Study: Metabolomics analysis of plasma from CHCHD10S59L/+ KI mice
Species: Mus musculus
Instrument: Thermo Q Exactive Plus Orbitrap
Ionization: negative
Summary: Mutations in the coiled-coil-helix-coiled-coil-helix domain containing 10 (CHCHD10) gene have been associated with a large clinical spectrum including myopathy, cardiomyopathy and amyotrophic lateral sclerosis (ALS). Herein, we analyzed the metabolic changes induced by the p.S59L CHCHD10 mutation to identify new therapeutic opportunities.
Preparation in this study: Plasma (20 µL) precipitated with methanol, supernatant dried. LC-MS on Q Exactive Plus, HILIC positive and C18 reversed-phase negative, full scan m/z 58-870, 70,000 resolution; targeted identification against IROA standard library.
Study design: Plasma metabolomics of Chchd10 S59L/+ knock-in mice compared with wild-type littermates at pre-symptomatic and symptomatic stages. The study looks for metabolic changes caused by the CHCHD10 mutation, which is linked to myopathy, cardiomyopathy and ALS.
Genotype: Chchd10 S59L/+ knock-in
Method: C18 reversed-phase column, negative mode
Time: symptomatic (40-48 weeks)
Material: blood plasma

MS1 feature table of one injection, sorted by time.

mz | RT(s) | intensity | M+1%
402.895 | 857 | 1.7e5 | -
114.933 | 857 | 7.9e5 | -
571.290 | 857 | 4.8e5 | -
396.892 | 857 | 2.6e5 | -
501.321 | 857 | 2.5e5 | 30
576.865 | 857 | 1.8e5 | -
752.474 | 857 | 1.7e5 | -
650.869 | 857 | 2.9e5 | -
433.333 | 858 | 9.1e5 | 31
718.857 | 858 | 2.0e5 | -
327.255 | 858 | 2.4e5 | 28
491.323 | 858 | 2.0e5 | -
508.877 | 859 | 2.4e5 | -
698.426 | 860 | 2.9e5 | 50
449.151 | 860 | 2.0e5 | -
114.933 | 860 | 7.0e5 | -
100.925 | 860 | 4.7e5 | 8
352.286 | 860 | 2.2e5 | -
509.397 | 860 | 2.3e5 | 44
636.388 | 861 | 4.9e5 | 39
100.932 | 861 | 6.4e5 | -
552.368 | 862 | 4.3e5 | 36
499.413 | 862 | 2.0e5 | 35
341.307 | 862 | 2.3e5 | 29
847.548 | 862 | 2.3e5 | 52
114.933 | 863 | 6.6e5 | -
299.223 | 863 | 1.9e5 | 34
421.297 | 863 | 2.5e5 | 29
329.249 | 863 | 7.0e5 | 27
225.061 | 863 | 1.7e5 | -
368.317 | 864 | 2.2e5 | -
217.952 | 864 | 2.1e5 | -
509.344 | 864 | 2.1e5 | -
626.322 | 864 | 2.0e5 | 27
224.185 | 864 | 1.8e5 | -
641.296 | 864 | 1.7e5 | -
159.946 | 864 | 2.0e5 | -
654.309 | 865 | 4.8e5 | -
766.309 | 865 | 3.5e5 | 42
256.156 | 865 | 2.6e5 | -
622.374 | 865 | 2.0e5 | -
395.278 | 865 | 5.3e5 | 28
173.925 | 865 | 4.4e5 | -
360.194 | 865 | 2.4e5 | -
508.341 | 865 | 7.4e5 | -
558.334 | 865 | 5.2e5 | 29
698.321 | 865 | 4.5e5 | 43
100.925 | 865 | 3.9e5 | -
850.547 | 865 | 3.0e5 | 46
224.129 | 865 | 2.6e5 | -
772.326 | 866 | 9.9e5 | 32
377.273 | 866 | 4.7e5 | -
840.313 | 866 | 4.5e5 | 33
640.293 | 866 | 4.2e5 | -
655.312 | 866 | 2.5e5 | 30
722.463 | 866 | 2.2e5 | -
132.867 | 866 | 1.9e5 | -
832.608 | 866 | 1.7e5 | -
834.297 | 866 | 3.2e5 | 29
401.310 | 866 | 2.0e5 | -
269.188 | 866 | 1.6e5 | -
437.201 | 867 | 2.0e5 | -
663.414 | 868 | 2.8e5 | 58
737.418 | 868 | 1.8e5 | 43
459.196 | 868 | 9.9e5 | 24
453.179 | 868 | 9.0e5 | 23
527.183 | 868 | 6.5e5 | 32
521.167 | 868 | 6.4e5 | 26
595.171 | 868 | 4.5e5 | 25
589.154 | 868 | 4.0e5 | 24
601.444 | 868 | 2.8e5 | 42
533.456 | 868 | 2.8e5 | 45
663.159 | 868 | 2.8e5 | 23
115.932 | 868 | 2.7e5 | -
669.432 | 868 | 2.7e5 | 46
353.164 | 868 | 2.7e5 | -
610.392 | 868 | 2.6e5 | 60
595.427 | 868 | 2.6e5 | 33
731.402 | 868 | 2.3e5 | 46
369.214 | 868 | 2.0e5 | -
403.164 | 868 | 4.0e5 | 22
657.141 | 868 | 2.4e5 | 31
301.239 | 868 | 2.0e5 | 32
341.270 | 869 | 2.4e5 | 23
400.156 | 869 | 2.1e5 | 34
305.249 | 869 | 5.3e5 | 23
399.255 | 870 | 3.4e5 | 33
442.167 | 870 | 3.3e5 | -
447.334 | 870 | 6.1e5 | 23
384.162 | 870 | 3.7e5 | 28
739.444 | 870 | 2.7e5 | 42
396.892 | 871 | 2.5e5 | -
342.873 | 871 | 1.8e5 | -
725.129 | 871 | 1.7e5 | -
329.249 | 871 | 4.8e5 | 25
402.302 | 871 | 3.0e5 | -
281.143 | 871 | 2.1e5 | -
100.932 | 871 | 6.0e5 | -
375.255 | 871 | 4.6e5 | 28
766.309 | 872 | 2.1e5 | -
498.931 | 872 | 7.1e5 | 14
242.176 | 873 | 2.5e5 | -
678.436 | 873 | 2.1e5 | -
114.933 | 874 | 7.2e5 | -
704.452 | 874 | 3.5e5 | -
337.239 | 874 | 2.1e5 | -
351.255 | 874 | 7.9e5 | 20
650.869 | 874 | 2.9e5 | -
372.902 | 874 | 2.3e5 | -
662.366 | 875 | 2.4e5 | 43
576.864 | 875 | 2.0e5 | -
305.249 | 875 | 3.6e5 | 27
115.933 | 875 | 2.4e5 | -
705.456 | 875 | 1.7e5 | -
173.925 | 876 | 4.0e5 | -
499.365 | 876 | 2.4e5 | -
697.275 | 876 | 1.8e5 | -
100.932 | 876 | 6.7e5 | -
100.925 | 876 | 4.5e5 | -
453.272 | 876 | 2.6e5 | 32
718.857 | 876 | 2.0e5 | -
508.877 | 877 | 2.1e5 | -
740.473 | 877 | 1.8e5 | 55
186.113 | 877 | 1.6e5 | -
725.446 | 878 | 1.6e5 | -
113.988 | 878 | 5.4e5 | -
547.182 | 878 | 4.8e5 | 32
468.183 | 878 | 4.0e5 | -
783.434 | 878 | 1.7e5 | 41
621.187 | 878 | 3.2e5 | 49
395.229 | 878 | 1.8e5 | -
485.212 | 879 | 1.1e6 | 22
479.195 | 879 | 7.7e5 | 25
553.199 | 879 | 6.0e5 | 29
429.180 | 879 | 5.1e5 | 19
327.255 | 879 | 4.6e5 | 18
653.475 | 879 | 2.7e5 | 51
585.488 | 879 | 2.5e5 | 36
647.457 | 879 | 2.1e5 | 38
563.505 | 879 | 1.9e5 | -
715.446 | 879 | 1.8e5 | 53
721.464 | 879 | 1.7e5 | 53
426.172 | 879 | 2.4e5 | -
689.175 | 879 | 2.2e5 | 31
75.007 | 879 | 1.9e5 | -
615.170 | 879 | 4.3e5 | 29
355.265 | 879 | 4.0e5 | 33
683.158 | 879 | 2.3e5 | 28
724.442 | 879 | 3.5e5 | -
751.145 | 879 | 1.9e5 | 30
410.177 | 880 | 3.2e5 | 26
341.180 | 880 | 1.8e5 | -
295.175 | 880 | 4.9e5 | 21
114.989 | 880 | 2.1e5 | -
760.440 | 880 | 1.9e5 | 46
692.452 | 881 | 9.8e5 | 42
599.374 | 881 | 1.7e5 | 53
361.167 | 881 | 9.6e5 | 19
848.531 | 881 | 1.7e5 | 51
497.142 | 882 | 1.7e5 | -
429.155 | 883 | 3.0e5 | -
331.265 | 883 | 4.1e5 | 20
104.953 | 883 | 1.7e5 | -
754.489 | 886 | 5.8e5 | 39
145.923 | 886 | 3.2e5 | -
489.363 | 886 | 2.7e5 | -
97.930 | 886 | 2.3e5 | -
832.608 | 886 | 2.2e5 | -
114.989 | 886 | 2.2e5 | -
722.462 | 886 | 2.1e5 | -
100.932 | 886 | 6.0e5 | -
832.537 | 887 | 3.4e5 | -
115.932 | 887 | 3.0e5 | -
582.379 | 888 | 6.3e5 | 40
327.255 | 889 | 7.1e5 | 18
146.960 | 889 | 4.6e5 | -
313.239 | 890 | 9.0e5 | 20
834.552 | 890 | 5.6e5 | 50
804.577 | 890 | 1.6e5 | -
415.323 | 892 | 1.9e5 | -
114.933 | 892 | 6.4e5 | -
830.593 | 892 | 2.8e5 | -
467.287 | 892 | 2.1e5 | 41
866.578 | 893 | 1.7e5 | -
407.317 | 893 | 1.9e5 | 39
433.334 | 893 | 2.8e5 | 32
307.265 | 893 | 2.8e5 | -
114.989 | 893 | 1.8e5 | -
159.946 | 894 | 1.7e5 | -
830.521 | 895 | 3.1e5 | -
100.932 | 895 | 2.6e5 | -
802.562 | 895 | 2.3e5 | -
114.989 | 895 | 1.7e5 | -
100.925 | 895 | 5.2e5 | 8
850.546 | 895 | 2.1e5 | 43
114.933 | 896 | 6.1e5 | -
173.925 | 897 | 4.6e5 | -
353.270 | 897 | 3.5e5 | 26
339.254 | 897 | 1.9e5 | -
97.930 | 898 | 2.3e5 | -
